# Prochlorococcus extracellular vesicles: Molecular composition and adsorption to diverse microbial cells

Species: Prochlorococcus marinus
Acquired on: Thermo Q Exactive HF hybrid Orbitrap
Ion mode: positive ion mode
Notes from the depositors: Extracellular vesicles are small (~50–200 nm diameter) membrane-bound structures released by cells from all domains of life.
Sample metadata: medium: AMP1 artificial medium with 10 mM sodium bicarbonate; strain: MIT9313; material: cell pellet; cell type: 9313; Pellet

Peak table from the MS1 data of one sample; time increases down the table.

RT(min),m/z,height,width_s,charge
11.98,510.111,9.4e4,6,-
11.98,132.057,7.4e4,11,-
11.98,96.081,7.2e4,5,-
11.99,464.117,3.9e5,14,-
11.99,336.053,2.9e5,15,-
11.99,594.400,2.9e5,14,1
11.99,486.086,2.6e5,13,1
11.99,850.195,2.4e5,5,1
11.99,131.047,2.0e5,15,-
11.99,332.562,1.3e5,9,-
11.99,243.006,1.2e5,9,-
11.99,337.054,1.2e5,12,-
11.99,224.048,1.1e5,18,-
11.99,583.637,9.9e4,5,-
11.99,142.120,8.6e4,16,-
11.99,102.034,8.2e4,5,-
12.01,176.093,3.9e5,240,-
12.01,229.067,3.5e5,15,-
12.01,94.546,2.3e5,8,-
12.01,180.098,1.7e5,13,-
12.01,359.148,1.6e5,8,-
12.01,308.040,1.5e5,11,-
12.01,170.129,1.3e5,71,-
12.01,398.041,1.3e5,11,-
12.01,268.250,1.2e5,12,-
12.01,443.083,1.2e5,6,-
12.01,340.099,1.2e5,7,-
12.01,572.653,1.1e5,5,-
12.01,517.093,1.1e5,8,-
12.01,848.120,1.0e5,5,-
12.01,132.077,7.3e4,15,-
12.01,230.140,6.6e4,10,-
12.02,128.082,4.3e5,35,-
12.02,189.087,2.9e5,15,-
12.02,151.098,2.5e5,242,-
12.02,147.596,2.3e5,13,-
12.02,148.527,2.1e5,7,-
12.02,276.119,1.9e5,12,-
12.02,480.114,1.7e5,7,-
12.02,128.071,1.3e5,48,-
12.02,175.072,1.1e5,10,-
12.02,476.121,1.1e5,6,2
12.02,82.066,1.1e5,10,-
12.02,140.045,9.6e4,12,-
12.02,143.120,8.9e4,11,-
12.02,226.038,8.8e4,8,-
12.04,333.061,6.9e5,9,-
12.04,227.034,6.3e5,13,-
12.04,119.082,6.1e5,4,-
12.04,292.063,5.6e5,16,1
12.04,275.098,5.5e5,14,1
12.04,131.034,4.7e5,14,-
12.04,172.060,4.7e5,13,-
12.04,188.067,3.2e5,14,-
12.04,270.094,3.1e5,12,-
12.04,657.129,2.9e5,7,-
12.04,146.082,2.4e5,20,-
12.04,679.097,2.3e5,7,1
12.04,157.170,1.6e5,69,-
12.04,447.347,1.6e5,18,-
12.04,208.075,1.5e5,16,-
12.04,780.211,1.5e5,7,1
12.04,486.607,1.2e5,5,-
12.04,357.064,1.2e5,8,-
12.04,559.632,1.1e5,4,2
12.04,351.033,9.0e4,5,-
12.04,349.033,8.5e4,6,-
12.05,268.061,6.4e5,14,-
12.05,633.160,5.9e5,8,1
12.05,233.038,5.6e5,16,-
12.05,655.129,4.6e5,7,-
12.05,380.079,4.1e5,11,-
12.05,295.114,3.3e5,9,-
12.05,656.131,3.2e5,8,-
12.05,475.121,2.8e5,5,2
12.05,192.024,2.4e5,11,-
12.05,677.097,2.4e5,10,-
12.05,678.099,2.3e5,7,-
12.05,126.055,2.0e5,66,-
12.05,107.061,1.9e5,10,-
12.05,502.083,1.8e5,10,-
12.05,611.189,1.5e5,6,-
12.05,255.084,1.4e5,13,-
12.05,110.060,1.2e5,94,-
12.05,299.072,1.2e5,6,-
12.05,802.183,1.1e5,5,-
12.05,183.070,9.7e4,9,-
12.05,571.120,9.2e4,4,1
12.05,191.093,9.0e4,10,-
12.05,649.136,8.6e4,8,-
12.05,358.028,8.1e4,10,-
12.05,355.041,7.9e4,5,-
12.05,140.057,7.8e4,7,-
12.05,141.085,7.6e4,10,-
12.07,88.076,6.7e5,238,-
12.07,176.139,1.4e5,19,-
12.07,671.106,1.2e5,5,-
12.07,508.088,1.2e5,8,-
12.07,111.069,8.7e4,21,-
12.07,147.892,7.4e4,5,-
12.07,359.024,7.4e4,12,-
12.08,170.042,1.2e5,7,-
12.08,263.106,1.0e5,22,-
12.08,108.058,9.0e4,12,-
12.08,98.080,8.4e4,120,-
12.08,833.138,8.4e4,4,-
12.08,396.057,7.7e4,9,-
12.08,231.098,6.9e4,18,-
12.10,401.053,9.9e4,7,-
12.10,115.059,9.8e4,67,-
12.10,609.211,9.5e4,7,-
12.10,273.148,8.9e4,10,-
12.12,231.083,1.0e5,14,-
12.12,338.050,8.4e4,13,-
12.13,472.090,3.1e5,6,1
12.13,291.029,1.2e5,6,-
12.13,350.054,8.8e4,7,-
12.13,234.040,6.9e4,11,-
12.13,141.007,6.6e4,49,-
12.15,317.063,1.4e5,23,-
12.15,450.121,9.8e4,5,-
12.15,241.019,8.8e4,9,-
12.15,627.098,8.7e4,4,-
12.15,257.148,8.4e4,8,-
12.15,113.082,8.3e4,118,-
12.15,178.109,6.7e4,120,-
12.16,325.049,3.7e5,7,1
12.16,304.069,2.8e5,10,-
12.16,366.064,1.6e5,7,-
12.16,184.079,8.2e4,21,-
12.16,388.045,6.8e4,5,-
12.18,305.064,2.0e5,10,-
12.18,319.045,9.8e4,10,-
12.18,142.120,8.6e4,19,-
12.19,249.108,7.1e5,13,1
12.19,458.074,2.9e5,9,1
12.19,203.114,1.8e5,11,-
12.19,436.105,1.5e5,9,-
12.19,306.130,1.4e5,13,-
12.19,156.042,1.3e5,11,-
12.19,228.028,1.0e5,15,-
12.21,498.131,1.5e5,12,1
12.21,591.112,1.2e5,10,-
12.21,613.080,1.2e5,9,1
12.21,294.025,9.1e4,18,-
12.21,220.024,6.5e4,13,-
12.23,111.044,7.7e4,36,-
12.24,264.090,1.6e5,37,-
12.24,466.041,1.5e5,12,-
12.24,202.090,1.5e5,37,-
12.24,472.071,1.4e5,13,-
12.24,274.090,1.4e5,10,-
12.24,451.067,8.1e4,8,2
12.24,217.067,7.2e4,15,-
12.24,324.035,6.5e4,18,-
12.26,219.098,7.3e5,14,-
12.26,254.045,5.2e5,13,-
12.26,221.041,3.5e5,13,-
12.26,256.078,2.8e5,12,-
12.26,228.991,2.7e5,13,-
12.26,600.066,1.9e5,10,-
12.26,384.038,1.6e5,18,-
12.26,272.018,1.3e5,18,-
12.26,370.059,1.2e5,14,-
12.26,213.018,1.1e5,14,-
12.26,260.049,8.9e4,17,-
12.26,521.563,8.8e4,7,2
12.26,459.268,7.9e4,12,-
12.27,460.036,1.4e5,10,-
12.27,116.035,1.1e5,10,-
12.27,522.563,9.6e4,7,-
12.27,149.071,8.0e4,81,-
12.29,177.051,7.2e5,13,1
12.29,278.047,5.1e5,18,1
12.29,219.023,5.0e5,19,-
12.29,422.089,4.9e5,8,1
12.29,577.097,4.4e5,8,1
12.29,218.078,3.7e5,13,-
12.29,305.029,3.1e5,9,-
12.29,178.009,2.0e5,14,-
12.29,601.063,1.9e5,9,1
12.29,215.051,1.8e5,12,-
12.29,732.104,1.5e5,7,1
12.29,104.107,1.4e5,22,-
12.29,270.018,1.4e5,10,-
12.29,175.071,1.3e5,12,-
12.29,323.002,1.2e5,12,-
12.29,120.066,1.2e5,15,-
12.29,444.560,1.1e5,7,-
12.29,353.049,1.1e5,12,-
12.29,300.036,1.1e5,8,2
12.29,329.193,8.4e4,8,-
12.29,621.047,8.2e4,6,-
12.29,754.073,8.2e4,6,1
12.29,710.134,8.2e4,6,-
12.29,378.539,8.0e4,7,-
12.29,445.559,7.4e4,4,-
12.29,354.045,7.4e4,11,-
12.29,455.545,7.3e4,6,2
12.29,455.045,6.6e4,7,-
12.30,113.071,7.5e5,14,-
12.30,599.064,3.4e5,9,-
12.30,352.048,2.7e5,13,-
12.30,322.037,2.3e5,18,1
12.30,200.103,2.1e5,8,-
12.30,116.071,2.1e5,10,-
12.30,296.058,1.7e5,17,-
12.30,321.002,1.5e5,11,-
12.30,157.061,1.5e5,11,-
12.30,331.110,1.1e5,9,-
12.30,377.540,1.1e5,7,2
12.30,414.048,1.0e5,13,-
12.30,368.025,8.5e4,13,-
12.30,280.126,7.9e4,8,-
12.30,178.046,7.4e4,13,-
12.30,615.043,7.2e4,7,-
12.30,327.010,7.1e4,10,-
12.32,198.085,3.9e5,8,-
12.32,115.087,2.0e5,70,-
12.32,114.055,1.0e5,12,-
12.32,307.096,6.5e4,7,-
12.35,343.011,1.7e5,17,1
12.35,454.133,8.8e4,10,-
12.35,256.058,7.4e4,9,-
12.37,119.082,7.4e5,7,-
12.37,665.101,2.0e5,7,1
12.37,239.099,1.3e5,10,-
12.38,235.092,1.1e5,16,-
12.38,217.989,7.7e4,15,-
12.38,352.016,6.6e4,5,-
12.40,277.013,1.9e5,19,-
12.40,337.039,7.0e4,6,-
12.41,336.038,1.2e5,21,-
12.48,429.106,1.2e5,12,2
12.48,301.187,9.8e4,15,-
12.48,173.031,9.1e4,16,-
12.49,245.113,5.4e5,18,1
12.49,250.129,1.5e5,9,-
12.49,238.092,7.8e4,10,-
12.49,284.072,6.9e4,6,-
12.51,227.081,2.7e5,11,-
12.51,223.057,7.8e4,9,-
12.51,567.136,7.3e4,9,-
12.52,205.082,1.2e5,11,-
12.52,277.053,1.1e5,9,-
12.52,359.591,1.0e5,6,-
12.52,713.188,1.0e5,7,2
12.52,254.150,9.9e4,9,-
12.52,392.106,6.9e4,8,-
12.54,340.618,6.4e5,9,2
12.54,351.603,3.6e5,8,2
12.54,375.188,3.0e5,8,1
12.54,691.215,1.6e5,7,2
12.54,702.700,1.3e5,8,-
12.54,742.178,1.2e5,11,1
12.54,569.186,7.9e4,8,-
12.54,436.114,7.8e4,9,-
12.55,251.051,1.4e5,10,-
12.55,724.180,1.3e5,10,1
12.55,275.091,9.0e4,96,-
12.55,339.166,8.7e4,13,-
12.55,786.167,7.6e4,7,-
12.59,498.124,1.4e5,11,-
12.59,782.161,8.0e4,9,-
12.59,291.029,7.1e4,31,-
12.60,296.030,1.1e5,10,-
12.60,139.061,8.8e4,16,-
12.62,276.119,5.6e5,10,1
12.62,336.070,2.6e5,10,-
12.63,287.171,2.7e5,13,-
12.63,239.575,1.1e5,10,-
12.65,186.124,5.3e5,16,1
12.65,168.113,2.4e5,26,-
12.65,269.161,2.3e5,11,-
12.65,329.182,1.9e5,12,-
12.65,140.068,1.5e5,42,-
12.65,311.171,1.3e5,11,-
12.65,184.108,1.3e5,36,-
12.65,257.161,1.2e5,11,-
12.65,156.042,9.3e4,5,-
12.65,239.150,7.1e4,30,-
12.65,156.113,6.8e4,97,-
12.67,478.143,4.3e5,10,1
12.67,306.130,1.2e5,10,-
12.67,299.172,6.8e4,16,-
12.68,191.066,1.1e5,11,-
12.70,608.089,5.3e5,10,1
12.70,204.087,2.2e5,11,-
12.70,625.116,1.6e5,9,-
12.70,630.057,1.5e5,10,1
12.70,138.055,1.1e5,14,-
12.70,124.038,9.5e4,105,-
12.71,186.076,8.7e4,12,-
12.71,232.101,8.5e4,18,-
12.73,388.039,3.3e5,9,1
12.73,189.062,1.2e5,120,-
12.73,157.109,1.2e5,118,-
12.76,180.087,3.8e5,10,-
12.78,325.043,5.1e5,9,-
12.78,119.082,5.1e5,6,-
12.79,283.176,1.6e5,28,-
12.79,233.038,1.0e5,35,-
12.79,292.063,9.6e4,46,-
12.79,457.169,6.9e4,12,-
12.85,462.141,1.8e5,14,1
12.85,235.092,1.3e5,9,-
12.88,183.072,1.0e5,75,-
12.92,298.097,4.7e5,17,1
12.93,250.093,2.0e5,14,-
12.93,221.128,6.7e4,121,-
12.93,180.113,6.6e4,96,-
12.95,434.187,5.6e5,9,1
12.95,650.230,1.9e5,8,1
12.95,209.052,1.4e5,107,-
12.95,478.213,1.2e5,8,-
12.95,652.067,1.1e5,10,-
12.95,143.067,9.1e4,100,-
12.95,123.092,8.5e4,120,-
12.95,255.107,6.7e4,10,-
12.96,320.121,1.6e5,12,-
12.96,520.075,1.6e5,10,-
12.96,455.116,1.4e5,7,-
12.96,166.082,1.3e5,74,-
12.96,417.160,1.0e5,10,-
12.96,142.119,8.4e4,22,-
12.96,230.096,6.7e4,11,-
12.98,250.051,1.2e5,11,-
12.98,302.065,1.1e5,10,-
12.98,625.084,7.0e4,10,-
12.99,650.068,3.2e5,10,1
12.99,244.080,2.3e5,10,-
12.99,194.085,1.7e5,11,-
12.99,365.105,1.6e5,10,-
12.99,260.054,1.1e5,11,-
12.99,585.104,8.9e4,9,-
12.99,515.083,7.1e4,8,2
13.01,262.103,6.2e5,10,1
13.01,260.172,3.7e5,9,-
13.01,165.064,2.4e5,129,-
13.01,544.091,1.1e5,10,-
13.01,607.085,8.5e4,10,-
13.01,194.104,6.7e4,46,-
13.03,184.075,1.4e5,102,-
13.04,325.099,8.4e4,11,-
13.07,138.027,1.7e5,238,-
13.07,220.083,1.3e5,11,-
13.09,336.048,1.4e5,13,-
13.09,480.113,1.1e5,8,-
13.09,356.074,1.0e5,15,-
13.09,374.085,9.8e4,17,-
13.09,167.062,7.2e4,110,-
13.11,318.060,7.8e5,9,1
13.11,502.081,1.2e5,7,-
13.12,163.033,3.4e5,96,-
13.12,319.125,1.4e5,8,-
13.12,130.061,8.6e4,108,-
13.12,185.026,6.7e4,94,-
13.14,205.082,8.9e4,12,-
13.14,309.041,6.6e4,75,-
13.15,318.112,1.8e5,42,-
13.17,347.145,9.0e4,10,-
13.17,112.062,8.1e4,22,-
13.17,120.056,7.7e4,125,-
13.17,248.088,6.9e4,10,-
13.17,209.026,6.5e4,93,-
13.18,262.151,1.5e5,10,-
13.22,374.102,3.3e5,10,-
13.22,144.113,6.6e4,83,-
13.23,167.013,1.5e5,113,-
13.25,105.043,7.0e4,108,-
13.25,141.085,6.8e4,40,-
13.26,210.097,1.3e5,10,-
13.26,198.010,1.3e5,97,-
13.26,367.094,1.1e5,57,-
13.26,151.087,8.7e4,106,-
13.26,263.074,8.2e4,14,-
13.26,141.006,7.7e4,57,-
13.26,183.036,6.8e4,19,-
13.28,324.059,3.8e5,11,1
13.28,94.546,1.7e5,30,-
13.28,396.970,9.3e4,56,-
13.28,177.114,8.3e4,120,-
13.28,387.055,6.8e4,9,-
13.31,122.007,3.7e5,96,-
13.31,153.033,2.7e5,125,-
13.31,128.954,2.3e5,60,-
13.31,200.078,1.0e5,13,-
13.33,304.162,8.3e4,9,-
13.34,194.059,2.4e5,119,-
13.36,210.072,9.1e4,112,-
13.36,167.048,6.7e4,103,-
13.39,124.044,6.0e5,235,-
13.39,82.014,4.3e5,131,-
13.42,199.006,1.3e5,96,-
13.42,279.001,9.6e4,55,-
13.42,186.160,7.3e4,54,-
13.42,83.015,7.1e4,100,-
13.44,114.103,1.9e5,121,-
13.44,169.046,1.3e5,115,-
13.44,183.034,1.0e5,111,-
